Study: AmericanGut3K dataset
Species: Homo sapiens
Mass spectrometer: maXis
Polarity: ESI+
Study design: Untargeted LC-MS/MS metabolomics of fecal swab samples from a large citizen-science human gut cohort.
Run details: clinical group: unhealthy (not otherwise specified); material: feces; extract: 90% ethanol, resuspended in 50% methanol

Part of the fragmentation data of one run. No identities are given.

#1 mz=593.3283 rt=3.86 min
[105.069, 99]
[127.080, 125]
[166.085, 343]
[271.147, 203]
[284.142, 97]
[285.157, 348]
[303.173, 125]
[343.166, 999]
[344.177, 806]
[345.178, 979]
[346.181, 145]
[468.240, 191]
[469.232, 208]
[470.268, 726]
[471.269, 287]
[546.278, 106]
[591.331, 188]
[593.330, 977]

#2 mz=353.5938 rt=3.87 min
[106.029, 436]
[124.041, 999]
[125.043, 147]
[126.045, 93]
[133.076, 68]
[147.118, 68]
[151.090, 68]
[168.080, 93]
[175.110, 108]
[191.081, 82]
[201.099, 99]
[227.144, 102]
[266.191, 127]
[293.103, 91]
[317.225, 82]
[326.853, 71]
[332.217, 88]
[341.160, 79]

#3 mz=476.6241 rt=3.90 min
[89.058, 906]
[102.065, 247]
[124.080, 224]
[133.087, 999]
[144.079, 160]
[146.100, 349]
[155.100, 250]
[177.112, 897]
[178.114, 160]
[187.115, 157]
[219.107, 160]
[221.144, 176]
[225.128, 189]
[309.193, 157]
[365.211, 160]
[425.230, 240]
[461.251, 407]
[472.305, 176]

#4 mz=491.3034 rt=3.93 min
[80.055, 123]
[87.045, 263]
[89.059, 999]
[102.063, 170]
[111.073, 168]
[124.076, 336]
[133.085, 951]
[146.094, 178]
[155.098, 308]
[170.068, 128]
[175.096, 118]
[177.114, 503]
[221.141, 188]
[437.168, 115]
[437.233, 130]
[438.023, 115]
[457.254, 108]
[489.233, 135]

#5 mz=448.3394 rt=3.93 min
[102.066, 60]
[132.104, 46]
[184.119, 57]
[197.078, 51]
[212.169, 53]
[225.092, 55]
[303.170, 50]
[339.005, 48]
[349.317, 71]
[386.227, 53]
[406.077, 57]
[411.989, 64]
[428.315, 65]
[430.293, 58]
[430.329, 999]
[431.267, 48]
[431.336, 95]
[448.345, 131]

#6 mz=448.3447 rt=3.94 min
[125.099, 74]
[133.056, 56]
[149.137, 64]
[225.100, 56]
[225.136, 66]
[247.145, 58]
[307.991, 58]
[342.368, 86]
[354.075, 60]
[382.184, 100]
[403.401, 60]
[424.156, 66]
[429.157, 70]
[430.332, 999]
[431.331, 213]
[432.336, 76]
[439.208, 58]
[448.340, 189]

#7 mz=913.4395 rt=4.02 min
[141.092, 57]
[143.068, 59]
[180.946, 59]
[187.046, 68]
[231.114, 82]
[249.066, 75]
[275.145, 77]
[311.150, 59]
[379.185, 61]
[415.205, 69]
[439.198, 118]
[457.180, 103]
[457.221, 999]
[458.225, 167]
[516.306, 64]
[551.194, 80]
[655.195, 66]
[901.661, 73]

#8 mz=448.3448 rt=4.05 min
[80.054, 117]
[89.061, 43]
[102.068, 46]
[112.073, 43]
[151.073, 50]
[155.100, 86]
[160.081, 47]
[166.083, 50]
[303.140, 50]
[367.126, 43]
[413.485, 46]
[430.334, 999]
[430.678, 54]
[431.197, 81]
[431.336, 309]
[431.705, 66]
[432.345, 49]
[448.342, 85]

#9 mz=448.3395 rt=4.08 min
[147.115, 49]
[149.020, 63]
[161.139, 63]
[163.868, 54]
[213.141, 54]
[238.916, 49]
[239.182, 67]
[245.110, 55]
[273.218, 54]
[312.212, 50]
[318.019, 60]
[414.306, 50]
[415.104, 65]
[428.320, 83]
[429.298, 81]
[429.334, 60]
[430.330, 999]
[431.336, 169]

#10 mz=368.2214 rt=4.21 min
[119.087, 68]
[121.067, 55]
[135.115, 55]
[165.056, 97]
[175.037, 60]
[176.085, 68]
[176.112, 79]
[185.115, 58]
[194.099, 113]
[238.127, 189]
[300.200, 71]
[303.107, 68]
[319.044, 66]
[321.165, 68]
[329.696, 79]
[333.891, 118]
[366.230, 116]
[368.221, 999]

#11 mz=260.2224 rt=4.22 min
[88.074, 86]
[120.074, 64]
[140.117, 52]
[155.084, 46]
[174.023, 28]
[181.044, 37]
[185.112, 42]
[192.940, 67]
[213.053, 26]
[214.217, 155]
[226.127, 36]
[242.214, 60]
[260.224, 999]

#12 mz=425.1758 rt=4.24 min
[86.095, 121]
[117.097, 142]
[124.090, 93]
[145.105, 121]
[164.145, 114]
[165.122, 111]
[207.054, 97]
[215.176, 104]
[220.997, 97]
[233.177, 111]
[234.038, 121]
[235.090, 97]
[273.193, 118]
[307.155, 159]
[334.194, 131]
[407.245, 162]
[423.164, 135]
[425.177, 999]

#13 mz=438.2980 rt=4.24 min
[83.086, 441]
[97.104, 382]
[117.033, 367]
[121.074, 426]
[131.071, 881]
[144.043, 999]
[146.093, 396]
[161.054, 411]
[161.126, 602]
[239.176, 426]
[251.130, 529]
[285.120, 734]
[293.200, 470]
[323.185, 470]
[337.204, 382]
[396.167, 426]
[435.767, 426]
[436.373, 573]

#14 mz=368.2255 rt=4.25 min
[135.116, 500]
[159.009, 538]
[167.074, 903]
[168.083, 557]
[176.981, 768]
[180.080, 557]
[183.026, 634]
[189.115, 999]
[217.163, 807]
[233.941, 519]
[282.038, 519]
[293.142, 922]
[300.136, 903]
[317.100, 576]
[324.174, 538]
[342.112, 519]
[348.249, 615]
[349.225, 846]

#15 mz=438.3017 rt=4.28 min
[99.079, 27]
[115.076, 30]
[117.097, 28]
[142.028, 50]
[143.080, 30]
[151.112, 26]
[159.118, 24]
[202.162, 37]
[208.089, 27]
[260.992, 25]
[296.207, 25]
[322.216, 45]
[331.862, 27]
[361.202, 28]
[374.978, 23]
[420.289, 60]
[436.315, 29]
[438.301, 999]

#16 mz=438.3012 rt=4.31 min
[129.087, 21]
[132.079, 20]
[143.083, 23]
[143.108, 43]
[149.094, 21]
[159.118, 23]
[175.133, 20]
[214.158, 31]
[253.138, 32]
[296.197, 20]
[373.172, 21]
[416.978, 20]
[420.286, 32]
[421.052, 20]
[423.298, 23]
[435.868, 21]
[436.183, 22]
[438.300, 999]

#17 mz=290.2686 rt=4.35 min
[88.078, 90]
[99.043, 37]
[150.114, 35]
[151.102, 37]
[158.156, 41]
[190.161, 43]
[191.161, 37]
[202.207, 46]
[212.134, 39]
[213.013, 66]
[213.138, 43]
[228.229, 320]
[237.185, 59]
[244.048, 37]
[249.108, 53]
[255.067, 48]
[272.251, 34]
[290.270, 999]

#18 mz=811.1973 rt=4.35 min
[78.035, 22]
[81.033, 23]
[106.028, 634]
[124.038, 54]
[155.074, 24]
[185.070, 29]
[223.141, 22]
[229.059, 27]
[267.006, 20]
[319.121, 20]
[460.109, 24]
[563.739, 20]
[622.060, 23]
[651.787, 23]
[688.173, 43]
[730.395, 25]
[809.511, 26]
[811.203, 999]

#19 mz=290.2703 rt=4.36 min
[81.066, 38]
[123.112, 47]
[133.018, 83]
[151.109, 34]
[157.104, 67]
[189.025, 61]
[212.134, 40]
[220.928, 55]
[228.233, 485]
[246.121, 65]
[254.234, 57]
[290.268, 999]

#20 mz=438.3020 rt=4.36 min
[130.079, 31]
[133.101, 36]
[143.107, 27]
[160.110, 28]
[175.117, 52]
[208.177, 28]
[213.087, 35]
[235.132, 72]
[260.076, 27]
[296.199, 40]
[312.976, 28]
[317.136, 30]
[322.222, 39]
[377.156, 113]
[420.253, 28]
[420.293, 94]
[421.305, 42]
[438.300, 999]

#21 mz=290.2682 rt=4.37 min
[88.077, 50]
[95.078, 40]
[118.062, 50]
[125.057, 54]
[146.114, 49]
[184.209, 80]
[211.982, 32]
[213.115, 32]
[213.149, 40]
[225.947, 45]
[228.231, 422]
[229.236, 35]
[272.253, 104]
[273.128, 60]
[273.255, 35]
[274.258, 42]
[288.266, 44]
[290.271, 999]

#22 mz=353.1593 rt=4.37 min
[173.096, 96]
[174.138, 102]
[176.103, 102]
[195.031, 102]
[197.024, 93]
[215.959, 93]
[235.128, 160]
[235.147, 96]
[238.218, 96]
[256.902, 96]
[259.121, 93]
[265.166, 128]
[318.122, 176]
[329.068, 106]
[335.175, 115]
[342.218, 106]
[348.852, 122]
[353.158, 999]

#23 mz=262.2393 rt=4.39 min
[82.944, 58]
[105.069, 60]
[122.084, 60]
[125.051, 64]
[128.058, 40]
[128.109, 51]
[179.060, 64]
[180.922, 47]
[196.951, 38]
[199.031, 58]
[200.204, 60]
[214.218, 204]
[229.035, 40]
[237.947, 53]
[240.181, 95]
[262.239, 999]

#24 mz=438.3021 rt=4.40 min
[99.082, 14]
[153.000, 15]
[172.114, 17]
[175.112, 48]
[214.158, 15]
[236.129, 24]
[296.171, 14]
[322.217, 36]
[377.159, 45]
[378.160, 26]
[379.095, 15]
[383.309, 26]
[392.294, 16]
[420.296, 16]
[432.212, 20]
[436.101, 15]
[436.298, 16]
[438.300, 999]

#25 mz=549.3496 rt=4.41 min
[170.875, 120]
[180.179, 100]
[234.142, 109]
[285.162, 147]
[299.173, 529]
[300.181, 688]
[301.186, 300]
[302.188, 156]
[303.133, 94]
[369.963, 100]
[384.753, 100]
[415.017, 176]
[424.265, 197]
[425.282, 123]
[426.273, 144]
[449.203, 91]
[547.329, 338]
[549.343, 999]

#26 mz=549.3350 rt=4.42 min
[107.879, 102]
[133.063, 94]
[133.104, 91]
[139.040, 111]
[164.072, 91]
[165.117, 94]
[174.056, 111]
[243.143, 111]
[285.162, 120]
[299.173, 464]
[300.180, 615]
[301.189, 404]
[302.184, 131]
[309.171, 111]
[426.279, 140]
[547.247, 88]
[547.323, 421]
[549.343, 999]

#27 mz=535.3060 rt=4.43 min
[133.102, 62]
[164.111, 66]
[183.213, 85]
[192.096, 81]
[306.994, 89]
[380.296, 75]
[415.215, 77]
[424.177, 62]
[429.113, 75]
[429.230, 62]
[432.467, 75]
[466.239, 79]
[481.262, 62]
[481.301, 66]
[532.366, 124]
[533.317, 75]
[533.376, 172]
[535.311, 999]

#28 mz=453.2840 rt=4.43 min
[89.059, 40]
[117.997, 44]
[133.140, 54]
[173.094, 41]
[210.136, 44]
[214.108, 43]
[280.075, 54]
[287.864, 41]
[351.241, 46]
[364.047, 51]
[389.308, 54]
[393.158, 43]
[432.336, 90]
[437.170, 54]
[440.059, 40]
[450.315, 58]
[451.198, 66]
[453.282, 999]

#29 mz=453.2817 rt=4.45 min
[84.080, 40]
[139.077, 64]
[151.144, 38]
[163.044, 38]
[193.122, 37]
[193.172, 41]
[205.107, 40]
[215.118, 41]
[221.118, 44]
[221.135, 48]
[223.118, 40]
[301.152, 37]
[313.147, 51]
[375.253, 40]
[393.259, 41]
[421.207, 41]
[451.325, 44]
[453.284, 999]

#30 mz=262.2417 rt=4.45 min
[118.088, 466]
[137.132, 238]
[138.056, 363]
[166.054, 216]
[195.001, 363]
[195.968, 204]
[204.058, 318]
[214.215, 999]
[216.035, 329]
[217.071, 227]
[219.101, 261]
[244.180, 454]
[255.076, 363]
[259.134, 306]

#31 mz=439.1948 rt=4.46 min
[120.084, 85]
[159.109, 59]
[173.083, 70]
[174.125, 59]
[176.109, 65]
[179.129, 85]
[187.136, 72]
[273.222, 90]
[296.235, 61]
[312.163, 63]
[319.113, 77]
[379.170, 295]
[380.167, 95]
[414.263, 67]
[437.188, 180]
[437.243, 101]
[437.326, 63]
[439.189, 999]

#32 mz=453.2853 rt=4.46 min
[95.084, 62]
[133.095, 88]
[137.129, 60]
[155.105, 66]
[173.099, 88]
[254.044, 72]
[297.149, 68]
[321.131, 80]
[332.183, 74]
[359.243, 64]
[366.990, 58]
[394.129, 58]
[394.219, 98]
[412.142, 78]
[450.312, 76]
[451.210, 110]
[451.296, 66]
[453.282, 999]

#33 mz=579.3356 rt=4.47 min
[86.095, 62]
[143.103, 126]
[177.113, 62]
[182.060, 73]
[193.159, 68]
[246.004, 66]
[247.066, 73]
[342.070, 62]
[401.199, 73]
[402.206, 60]
[421.194, 60]
[435.185, 92]
[438.206, 75]
[488.681, 60]
[547.307, 66]
[557.998, 87]
[577.346, 184]
[579.338, 999]

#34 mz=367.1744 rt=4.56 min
[107.081, 78]
[119.086, 78]
[137.058, 95]
[147.116, 153]
[151.074, 97]
[165.091, 147]
[171.011, 75]
[174.105, 83]
[186.024, 72]
[228.179, 75]
[231.170, 86]
[267.189, 95]
[292.228, 92]
[307.150, 103]
[308.149, 106]
[360.181, 89]
[365.193, 125]
[367.171, 999]

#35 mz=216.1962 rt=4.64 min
[131.845, 52]
[174.186, 999]
[175.123, 77]
[175.187, 86]
[198.185, 86]
[199.168, 65]
[199.195, 55]
[216.199, 777]

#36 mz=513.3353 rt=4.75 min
[81.068, 103]
[99.039, 100]
[140.014, 118]
[161.132, 103]
[169.120, 181]
[189.152, 115]
[291.073, 100]
[344.661, 100]
[373.077, 103]
[383.172, 103]
[409.164, 163]
[451.327, 115]
[464.319, 166]
[493.756, 103]
[495.334, 323]
[510.354, 163]
[511.374, 118]
[513.334, 999]

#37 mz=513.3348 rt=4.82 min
[121.098, 61]
[167.087, 79]
[175.108, 100]
[176.087, 61]
[177.956, 69]
[179.079, 71]
[282.198, 59]
[388.229, 65]
[397.176, 65]
[429.017, 63]
[466.332, 81]
[477.317, 96]
[487.695, 63]
[495.318, 210]
[496.325, 69]
[511.278, 63]
[511.360, 163]
[513.334, 999]

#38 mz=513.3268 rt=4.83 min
[135.078, 91]
[142.077, 91]
[147.122, 93]
[278.085, 91]
[347.263, 91]
[417.162, 93]
[440.310, 91]
[451.157, 91]
[464.307, 88]
[467.054, 88]
[495.327, 213]
[496.278, 125]
[497.341, 104]
[510.367, 179]
[511.336, 91]
[511.365, 120]
[511.407, 99]
[513.331, 999]

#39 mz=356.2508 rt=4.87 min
[83.011, 176]
[83.975, 189]
[93.072, 196]
[100.050, 189]
[131.085, 176]
[144.092, 176]
[145.101, 182]
[147.087, 223]
[173.131, 216]
[177.130, 365]
[180.992, 236]
[183.117, 203]
[185.026, 189]
[268.157, 149]
[272.154, 189]
[294.035, 155]
[314.179, 169]
[356.247, 999]

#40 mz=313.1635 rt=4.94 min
[91.054, 90]
[139.109, 83]
[151.114, 163]
[184.138, 70]
[185.113, 83]
[195.131, 66]
[203.174, 83]
[208.997, 93]
[229.012, 76]
[234.273, 83]
[237.126, 86]
[279.192, 70]
[289.194, 90]
[293.216, 146]
[300.129, 106]
[303.023, 76]
[311.182, 139]
[313.162, 999]

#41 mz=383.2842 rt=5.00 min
[89.058, 26]
[171.138, 999]
[172.141, 164]
[365.253, 133]
[366.255, 31]

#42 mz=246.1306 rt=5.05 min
[100.989, 71]
[103.042, 77]
[124.086, 83]
[154.141, 111]
[164.033, 77]
[165.021, 74]
[171.139, 296]
[179.079, 83]
[183.076, 139]
[184.203, 86]
[202.216, 80]
[207.052, 102]
[207.103, 89]
[208.058, 77]
[216.096, 126]
[229.138, 65]
[233.074, 62]
[246.129, 999]

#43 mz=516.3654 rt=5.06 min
[89.059, 45]
[133.086, 42]
[171.138, 999]
[172.141, 108]
[177.111, 21]
[497.333, 153]
[498.335, 40]
[514.358, 197]

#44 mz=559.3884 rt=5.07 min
[89.059, 65]
[133.085, 64]
[171.138, 999]
[172.141, 106]
[177.112, 31]
[541.358, 297]
[542.360, 65]
[559.388, 179]

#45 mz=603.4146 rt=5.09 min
[89.060, 65]
[133.085, 57]
[171.138, 999]
[172.141, 102]
[177.113, 28]
[585.383, 157]
[586.388, 42]
[603.415, 168]

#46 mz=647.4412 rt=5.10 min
[89.059, 67]
[133.087, 68]
[171.138, 999]
[172.142, 123]
[177.112, 22]
[507.279, 24]
[629.411, 146]
[630.418, 61]
[647.441, 198]

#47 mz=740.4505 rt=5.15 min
[171.141, 24]
[172.136, 17]
[323.260, 21]
[595.339, 30]
[736.502, 31]
[738.477, 18]
[740.446, 999]

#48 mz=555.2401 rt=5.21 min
[131.085, 105]
[145.103, 100]
[157.102, 72]
[171.138, 92]
[173.133, 303]
[200.195, 64]
[213.164, 108]
[229.215, 50]
[313.175, 67]
[317.200, 51]
[373.199, 94]
[433.219, 162]
[435.203, 183]
[493.246, 215]
[495.224, 145]
[496.223, 128]
[553.260, 999]
[555.242, 926]

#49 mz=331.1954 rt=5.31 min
[91.055, 78]
[93.070, 261]
[107.084, 330]
[108.091, 108]
[121.098, 85]
[149.132, 999]
[150.133, 108]
[151.134, 75]
[159.118, 55]
[168.147, 65]
[171.010, 72]
[193.166, 101]
[242.257, 72]
[255.155, 91]
[279.234, 95]
[289.161, 104]
[312.294, 65]
[319.695, 91]

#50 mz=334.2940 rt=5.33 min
[90.055, 45]
[95.085, 72]
[103.040, 63]
[107.052, 41]
[135.116, 67]
[162.115, 64]
[202.096, 55]
[203.028, 52]
[207.067, 41]
[242.248, 378]
[243.249, 66]
[250.827, 44]
[259.715, 42]
[274.197, 50]
[286.139, 47]
[290.154, 44]
[315.245, 49]
[334.297, 999]

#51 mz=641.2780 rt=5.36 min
[89.054, 57]
[129.070, 57]
[133.095, 117]
[159.121, 107]
[160.054, 57]
[183.115, 67]
[199.148, 351]
[219.081, 58]
[259.170, 73]
[313.266, 105]
[324.271, 58]
[345.019, 65]
[521.236, 151]
[579.271, 145]
[581.263, 320]
[582.272, 173]
[639.300, 368]
[641.275, 999]

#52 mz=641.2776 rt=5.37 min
[82.035, 60]
[133.099, 67]
[145.104, 58]
[171.120, 68]
[199.150, 185]
[200.153, 132]
[257.192, 65]
[259.165, 108]
[279.228, 68]
[326.260, 55]
[345.217, 56]
[519.261, 92]
[521.231, 107]
[579.274, 92]
[581.255, 273]
[582.257, 106]
[639.296, 352]
[641.277, 999]

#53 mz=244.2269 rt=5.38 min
[85.105, 20]
[86.059, 18]
[87.048, 25]
[123.116, 41]
[124.118, 14]
[153.070, 20]
[183.126, 18]
[184.208, 54]
[185.210, 17]
[201.204, 25]
[202.130, 15]
[202.217, 357]
[203.216, 25]
[214.115, 15]
[226.220, 105]
[227.225, 35]
[244.229, 999]

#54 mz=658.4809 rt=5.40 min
[115.074, 110]
[117.091, 999]
[137.132, 80]
[173.114, 103]
[175.134, 449]
[233.174, 388]
[253.215, 127]
[269.204, 153]
[291.211, 92]
[300.209, 82]
[349.182, 143]
[596.310, 85]
[603.267, 78]
[650.847, 78]
[655.296, 125]
[656.331, 174]
[656.483, 82]
[658.474, 190]

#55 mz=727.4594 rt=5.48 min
[153.071, 49]
[231.128, 55]
[336.287, 71]
[345.876, 57]
[357.270, 64]
[359.304, 46]
[413.267, 62]
[415.281, 999]
[416.287, 235]
[417.290, 81]
[418.284, 50]
[433.291, 285]
[437.233, 54]
[574.613, 50]
[588.189, 49]
[703.328, 56]
[724.323, 55]
[725.330, 84]

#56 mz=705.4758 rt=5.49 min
[121.102, 45]
[161.131, 61]
[175.146, 39]
[185.136, 40]
[187.147, 61]
[215.178, 46]
[337.257, 55]
[339.268, 66]
[340.274, 44]
[355.259, 133]
[356.268, 66]
[357.170, 39]
[357.278, 999]
[358.278, 216]
[373.272, 199]
[374.282, 48]
[375.290, 127]
[427.119, 36]

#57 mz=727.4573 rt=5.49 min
[297.222, 81]
[323.257, 100]
[343.231, 67]
[358.284, 102]
[371.160, 64]
[413.266, 715]
[414.269, 277]
[415.283, 999]
[416.284, 365]
[433.290, 117]
[434.289, 102]
[487.231, 82]
[607.268, 79]
[607.311, 103]
[703.309, 60]
[724.328, 78]
[725.356, 96]
[725.410, 66]

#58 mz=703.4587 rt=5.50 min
[119.084, 97]
[225.164, 199]
[247.163, 192]
[261.177, 93]
[337.254, 306]
[338.257, 104]
[339.270, 172]
[345.207, 95]
[355.265, 613]
[356.264, 262]
[357.276, 999]
[358.278, 134]
[371.166, 124]
[373.275, 653]
[374.277, 238]
[405.156, 146]
[480.814, 93]
[701.393, 119]

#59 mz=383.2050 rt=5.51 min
[84.081, 61]
[95.085, 118]
[107.089, 50]
[113.092, 52]
[123.039, 77]
[175.132, 59]
[185.123, 95]
[187.020, 63]
[197.130, 50]
[245.218, 86]
[251.140, 47]
[309.131, 50]
[312.272, 59]
[321.176, 63]
[323.186, 90]
[333.313, 61]
[381.202, 56]
[383.207, 999]

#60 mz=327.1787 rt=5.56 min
[81.070, 28]
[85.102, 64]
[109.098, 32]
[131.080, 31]
[149.136, 27]
[152.074, 31]
[157.108, 46]
[159.012, 27]
[185.031, 32]
[207.178, 57]
[209.068, 52]
[261.222, 27]
[280.168, 38]
[289.148, 36]
[294.225, 36]
[312.302, 33]
[325.200, 38]
[327.177, 999]

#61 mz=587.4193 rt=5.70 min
[89.059, 45]
[133.085, 52]
[177.112, 24]
[199.169, 999]
[200.173, 142]
[569.389, 150]
[570.393, 50]
[587.418, 138]

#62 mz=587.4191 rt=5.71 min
[89.059, 52]
[133.085, 42]
[177.112, 26]
[199.169, 999]
[200.172, 142]
[569.389, 226]
[570.392, 64]
[587.418, 182]

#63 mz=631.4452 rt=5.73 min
[89.059, 47]
[133.085, 75]
[177.112, 31]
[199.169, 999]
[200.173, 164]
[463.250, 22]
[613.415, 149]
[614.417, 26]
[615.421, 25]
[631.445, 167]

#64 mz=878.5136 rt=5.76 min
[89.060, 33]
[199.176, 21]
[763.518, 49]
[781.529, 999]
[782.413, 24]
[782.531, 376]
[783.546, 116]
[784.527, 31]
[797.498, 21]
[803.585, 59]
[817.380, 37]
[861.493, 42]

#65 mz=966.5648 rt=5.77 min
[175.111, 45]
[185.160, 31]
[227.186, 30]
[265.162, 34]
[310.275, 33]
[607.668, 30]
[618.375, 32]
[633.252, 30]
[644.008, 62]
[851.571, 62]
[864.364, 31]
[865.635, 109]
[869.487, 79]
[869.581, 999]
[870.589, 505]
[871.597, 142]
[886.572, 30]
[891.636, 106]

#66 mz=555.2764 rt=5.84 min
[89.058, 93]
[89.104, 107]
[113.130, 95]
[133.090, 182]
[151.100, 89]
[177.108, 127]
[188.105, 135]
[260.135, 113]
[436.249, 111]
[473.345, 431]
[495.259, 466]
[509.843, 260]
[510.350, 171]
[512.325, 424]
[512.829, 369]
[513.333, 198]
[553.329, 189]
[555.282, 999]

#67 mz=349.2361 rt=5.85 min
[81.071, 95]
[95.086, 520]
[109.101, 177]
[123.058, 74]
[124.126, 131]
[151.150, 804]
[165.108, 85]
[169.160, 97]
[177.111, 120]
[195.180, 72]
[200.173, 77]
[211.166, 271]
[271.190, 459]
[272.199, 215]
[291.192, 123]
[347.164, 123]
[347.337, 97]
[349.232, 999]

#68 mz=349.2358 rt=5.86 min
[81.069, 117]
[86.057, 84]
[95.086, 315]
[109.103, 148]
[151.149, 681]
[153.146, 73]
[153.920, 87]
[199.167, 156]
[211.168, 176]
[231.167, 84]
[271.193, 595]
[272.189, 117]
[273.197, 73]
[279.122, 78]
[291.202, 109]
[330.251, 81]
[339.750, 75]
[349.234, 999]

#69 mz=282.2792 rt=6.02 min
[83.086, 97]
[93.065, 94]
[97.102, 97]
[108.091, 87]
[114.094, 76]
[132.025, 84]
[139.104, 73]
[149.134, 160]
[170.150, 71]
[184.167, 105]
[186.236, 81]
[199.198, 81]
[229.200, 84]
[235.752, 84]
[247.239, 110]
[265.220, 87]
[280.238, 84]
[282.282, 999]

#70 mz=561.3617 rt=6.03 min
[87.045, 61]
[102.065, 40]
[133.084, 125]
[146.095, 75]
[177.114, 49]
[214.187, 40]
[221.136, 57]
[423.263, 40]
[443.220, 40]
[501.333, 109]
[509.850, 53]
[512.325, 539]
[512.822, 215]
[513.324, 104]
[558.369, 127]
[559.349, 59]
[559.391, 79]
[561.362, 999]

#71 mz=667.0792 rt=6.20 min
[89.060, 999]
[117.090, 186]
[121.064, 192]
[133.085, 892]
[144.075, 244]
[177.111, 650]
[232.139, 206]
[247.203, 508]
[355.229, 184]
[407.200, 212]
[451.232, 345]
[495.263, 222]
[589.430, 240]
[660.083, 246]
[661.730, 180]
[665.356, 222]
[665.418, 339]
[667.080, 868]

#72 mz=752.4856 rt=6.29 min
[227.201, 17]
[551.304, 33]
[749.449, 34]
[749.953, 34]
[750.451, 14]
[752.486, 999]

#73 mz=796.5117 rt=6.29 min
[227.201, 23]
[228.203, 21]
[595.329, 22]
[792.560, 23]
[793.477, 25]
[793.980, 21]
[796.512, 999]

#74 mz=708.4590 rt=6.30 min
[133.086, 14]
[507.278, 26]
[705.423, 25]
[705.924, 20]
[708.460, 999]
